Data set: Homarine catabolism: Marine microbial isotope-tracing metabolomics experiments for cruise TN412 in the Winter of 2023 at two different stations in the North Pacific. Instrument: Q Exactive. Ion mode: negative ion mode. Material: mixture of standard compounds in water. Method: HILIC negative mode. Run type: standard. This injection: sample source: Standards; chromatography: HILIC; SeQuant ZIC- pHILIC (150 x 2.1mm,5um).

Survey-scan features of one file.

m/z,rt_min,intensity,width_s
166.053,7.78,2.1e6,601
124.990,7.97,1.3e7,11
61.017,7.97,4.2e5,21
120.056,8.15,5.8e5,7
266.089,8.20,3.6e6,15
292.104,8.20,1.4e6,21
121.049,8.20,1.1e6,10
91.029,8.27,1.3e6,14
65.013,8.27,1.1e6,9
105.045,8.27,6.6e5,26
120.056,8.27,6.5e5,9
171.067,8.27,4.2e5,16
61.987,8.30,2.9e6,71
91.029,8.51,9.0e5,14
61.017,8.52,4.7e5,13
172.957,8.54,5.1e5,56
76.969,8.57,6.3e5,127
91.029,8.58,8.3e5,9
121.051,8.58,7.2e5,4
66.008,8.58,4.4e5,4
91.029,8.78,9.4e5,6
121.051,8.78,9.4e5,4
90.970,8.78,8.9e5,3
120.056,8.78,5.4e5,7
61.017,8.78,4.8e5,8
148.051,8.78,4.8e5,4
66.008,8.78,4.2e5,4
242.078,8.80,2.1e6,12
283.078,8.84,4.2e5,33
80.964,8.89,5.3e5,199
138.022,8.96,5.5e6,12
80.916,8.98,4.8e5,8
91.029,9.09,7.0e5,10
90.970,9.09,6.3e5,5
61.017,9.10,5.6e5,6
76.969,9.13,6.5e5,45
155.001,9.29,1.4e7,11
61.017,9.35,5.9e5,6
293.114,9.42,2.8e6,13
61.987,9.50,2.3e6,27
